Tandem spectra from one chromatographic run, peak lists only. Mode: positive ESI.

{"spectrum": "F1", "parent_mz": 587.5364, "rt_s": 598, "mzs": [80.9456, 160.9609, 164.0823, 169.1037, 212.0361, 216.9244, 248.8537, 254.0510, 256.9054, 258.9931, 265.8804, 266.9221, 275.0724, 295.1818, 321.9127, 324.9828, 352.8977, 353.2205, 390.9633, 430.9263, 584.4027, 585.3988], "intensities": [31, 42, 57, 48, 46, 100, 34, 45, 37, 43, 42, 37, 32, 51, 38, 37, 74, 42, 34, 63, 34, 40]}

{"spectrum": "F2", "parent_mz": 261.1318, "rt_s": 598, "mzs": [89.9792, 90.9792, 124.0836, 126.0216, 135.1169, 149.0268, 159.1168, 179.1154, 204.0141, 220.0740, 259.1141, 259.3088, 261.1291], "intensities": [5, 13, 5, 7, 6, 5, 4, 4, 4, 4, 5, 6, 100]}

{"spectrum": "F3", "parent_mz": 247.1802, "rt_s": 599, "mzs": [80.9467, 104.0065, 124.0859, 125.0877, 146.0543, 148.0869, 153.1019, 163.9093, 165.1160, 178.1324, 189.1067], "intensities": [5, 3, 100, 13, 2, 5, 3, 4, 4, 3, 7]}

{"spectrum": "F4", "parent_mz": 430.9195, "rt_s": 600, "mzs": [87.9751, 90.9728, 122.0251, 134.9991, 158.9650, 190.0146, 207.1666, 226.9501, 227.9612, 228.9512, 292.9534, 294.9297, 295.0850, 304.9688, 308.9519, 333.0960, 361.1638, 367.2181, 410.4082, 428.3154, 428.7405, 429.3010], "intensities": [16, 18, 8, 10, 18, 8, 6, 100, 15, 6, 6, 11, 6, 6, 9, 8, 7, 6, 8, 13, 7, 37]}

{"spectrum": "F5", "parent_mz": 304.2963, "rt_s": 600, "mzs": [91.0535, 101.0691, 105.0025, 148.0064, 152.0157, 162.0440, 168.0309, 178.0178, 190.0156, 191.0087, 202.0828, 204.1211, 212.2366, 236.9865, 244.0798, 258.0081, 261.2973, 275.1169, 284.2943, 302.0679, 304.2987], "intensities": [42, 13, 25, 10, 10, 11, 13, 10, 28, 9, 14, 10, 38, 9, 22, 10, 10, 10, 11, 11, 100]}

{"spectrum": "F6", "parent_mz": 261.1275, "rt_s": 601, "mzs": [90.9759, 126.0259, 148.0150, 149.0565, 188.1211, 192.0253, 192.0728, 203.0665, 203.1271, 220.1401, 261.1314], "intensities": [9, 5, 7, 3, 5, 4, 3, 4, 3, 5, 100]}

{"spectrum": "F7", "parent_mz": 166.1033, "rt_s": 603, "mzs": [83.0589, 107.0630, 123.0924, 124.0856, 125.0663, 125.0854, 148.0880, 149.0889], "intensities": [5, 4, 3, 100, 3, 5, 9, 3]}

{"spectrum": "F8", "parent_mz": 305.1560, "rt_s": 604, "mzs": [82.9417, 90.9780, 91.0516, 104.0025, 147.0148, 153.0182, 155.9584, 168.0359, 170.0302, 190.0098, 191.0139, 212.2360, 257.9996, 267.1260, 305.1562], "intensities": [2, 2, 3, 3, 8, 4, 3, 10, 8, 6, 6, 11, 3, 4, 100]}

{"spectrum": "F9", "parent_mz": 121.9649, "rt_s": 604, "mzs": [121.0794, 121.9641, 122.0079, 122.0647, 122.0938], "intensities": [21, 100, 22, 46, 44]}

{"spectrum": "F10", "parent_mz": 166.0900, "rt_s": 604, "mzs": [81.0658, 83.0605, 84.0419, 85.0436, 109.0732, 122.0875, 123.8728, 124.0576, 124.0852, 124.8958, 125.0696, 125.0968, 126.0668, 148.0630, 149.0908], "intensities": [3, 9, 6, 4, 4, 3, 3, 3, 100, 4, 17, 2, 4, 2, 4]}

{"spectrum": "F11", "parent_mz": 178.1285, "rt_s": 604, "mzs": [91.0560, 95.0627, 96.9982, 119.0487, 136.0926, 139.0847, 149.1114, 161.0722, 175.0660], "intensities": [22, 19, 38, 100, 18, 21, 34, 17, 15]}

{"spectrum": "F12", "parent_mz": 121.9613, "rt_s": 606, "mzs": [94.0670, 121.9623], "intensities": [16, 100]}

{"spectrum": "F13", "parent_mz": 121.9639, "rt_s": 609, "mzs": [121.9645, 122.0681, 122.0944], "intensities": [100, 12, 56]}

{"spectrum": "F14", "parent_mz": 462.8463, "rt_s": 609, "mzs": [90.9738, 111.0777, 149.1319, 158.9619, 159.9646, 163.0005, 170.0268, 190.9721, 226.9529, 233.0250, 234.0284, 270.9756, 274.9185, 295.0717, 319.0604, 326.8764, 336.9894, 392.9371, 397.0305, 416.9705, 418.9937, 460.3217], "intensities": [32, 8, 6, 38, 8, 11, 13, 8, 100, 7, 7, 7, 8, 9, 6, 17, 11, 9, 7, 6, 6, 14]}

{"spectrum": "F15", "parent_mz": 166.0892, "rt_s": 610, "mzs": [83.0578, 123.0876, 124.0851, 125.0733, 125.0863, 138.0732, 148.0857, 151.0842], "intensities": [4, 3, 100, 6, 8, 2, 5, 2]}

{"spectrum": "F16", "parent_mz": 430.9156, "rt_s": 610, "mzs": [83.0105, 90.9740, 117.9864, 147.0110, 158.9660, 170.0250, 185.8849, 187.0388, 191.1739, 216.9201, 224.0363, 226.9487, 346.2349, 346.9980, 350.9794, 384.9842, 428.2178, 428.2982, 428.3570, 429.1103, 429.2064, 429.2891], "intensities": [5, 22, 5, 5, 20, 10, 6, 7, 6, 5, 7, 100, 5, 8, 8, 10, 6, 7, 5, 7, 5, 22]}

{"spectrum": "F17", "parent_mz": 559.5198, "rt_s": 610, "mzs": [80.9517, 87.0402, 90.9747, 124.0877, 158.9588, 190.0173, 216.9252, 224.0252, 226.9524, 235.1544, 294.9527, 299.8595, 321.1408, 355.0052, 362.9296, 457.2860, 458.2913, 515.3123, 556.4524, 557.3625, 557.5030, 559.5216], "intensities": [21, 10, 9, 9, 13, 10, 13, 7, 12, 7, 8, 13, 7, 11, 8, 12, 9, 8, 7, 13, 16, 100]}

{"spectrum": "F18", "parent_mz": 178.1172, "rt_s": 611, "mzs": [119.0500, 120.0471, 134.0810, 136.0890, 148.0580, 178.1207], "intensities": [16, 4, 4, 6, 4, 100]}

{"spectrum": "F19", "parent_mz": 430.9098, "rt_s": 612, "mzs": [90.9761, 133.0852, 135.0892, 149.0584, 158.9642, 184.8877, 189.0253, 226.9504, 228.0424, 242.0230, 265.1124, 315.9603, 316.9628, 328.1088, 343.2150, 366.2300, 385.2100, 413.2379, 428.3030, 428.9941, 429.2155, 429.3009], "intensities": [7, 6, 8, 8, 18, 8, 6, 100, 10, 8, 6, 7, 7, 7, 6, 7, 5, 5, 8, 7, 6, 20]}

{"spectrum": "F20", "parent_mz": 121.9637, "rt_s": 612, "mzs": [113.5821, 121.9655], "intensities": [21, 100]}

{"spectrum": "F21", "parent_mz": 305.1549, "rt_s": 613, "mzs": [82.0247, 87.9774, 91.0512, 105.0013, 132.9869, 155.9638, 168.0323, 168.0826, 169.0431, 170.0288, 190.0176, 191.0114, 212.2344, 213.2478, 214.9435, 236.9871, 238.9360, 251.1208, 253.0779, 258.0187, 303.1681, 305.1559], "intensities": [4, 8, 11, 3, 4, 8, 13, 6, 5, 8, 13, 5, 7, 12, 5, 3, 4, 4, 3, 3, 6, 100]}

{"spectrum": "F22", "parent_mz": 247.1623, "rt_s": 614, "mzs": [80.9465, 124.0855, 124.1344, 125.0895, 125.9940, 148.0859, 148.1120, 164.0935, 183.1070, 187.1241, 188.0832, 206.1249, 206.1408], "intensities": [10, 100, 4, 6, 3, 11, 4, 4, 6, 5, 5, 4, 4]}

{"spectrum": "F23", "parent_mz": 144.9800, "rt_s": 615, "mzs": [121.9645, 131.9594, 144.9805], "intensities": [100, 26, 41]}

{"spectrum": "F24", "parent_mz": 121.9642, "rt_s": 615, "mzs": [94.0638, 121.9660], "intensities": [17, 100]}

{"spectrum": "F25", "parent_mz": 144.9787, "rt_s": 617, "mzs": [85.0377, 121.9644, 131.9608, 144.9798], "intensities": [2, 100, 31, 43]}

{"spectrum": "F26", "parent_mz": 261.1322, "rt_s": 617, "mzs": [90.9750, 126.0084, 126.0261, 158.0244, 158.9631, 171.0644, 176.9761, 187.1192, 243.0840, 259.1112, 261.1296], "intensities": [10, 4, 6, 7, 4, 6, 3, 4, 3, 6, 100]}

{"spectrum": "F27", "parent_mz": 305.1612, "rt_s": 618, "mzs": [87.9710, 91.0545, 92.0525, 125.0303, 147.0100, 148.0078, 151.0085, 155.9591, 168.0356, 169.0423, 170.0285, 172.0406, 190.0161, 192.0289, 202.0956, 209.0130, 212.1991, 212.2377, 213.1240, 264.9844, 284.0625, 303.1451], "intensities": [16, 26, 10, 13, 14, 11, 26, 11, 58, 13, 37, 10, 100, 13, 11, 12, 12, 41, 12, 11, 10, 20]}

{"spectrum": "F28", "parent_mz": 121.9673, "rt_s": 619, "mzs": [121.0748, 121.9400, 121.9654, 122.0688, 122.0926], "intensities": [6, 11, 100, 21, 20]}

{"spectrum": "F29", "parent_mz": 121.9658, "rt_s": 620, "mzs": [103.9552, 121.9648], "intensities": [7, 100]}

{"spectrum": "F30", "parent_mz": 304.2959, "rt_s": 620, "mzs": [91.0525, 147.0129, 150.9083, 151.0099, 151.0415, 155.9590, 168.0365, 169.0337, 170.0310, 170.1186, 184.1081, 190.0156, 191.0258, 212.2236, 222.7889, 258.0103, 259.1723, 263.1454, 287.1058, 302.3075, 304.2992], "intensities": [29, 9, 6, 21, 6, 8, 59, 18, 20, 10, 11, 33, 6, 13, 13, 7, 12, 5, 7, 5, 100]}

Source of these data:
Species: Homo sapiens
Mass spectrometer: maXis
Study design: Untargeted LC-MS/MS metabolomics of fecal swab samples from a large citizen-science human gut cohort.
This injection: extract: 90% ethanol, resuspended in 50% methanol; material: feces; clinical group: unhealthy (not otherwise specified)
Title: AmericanGut3K dataset
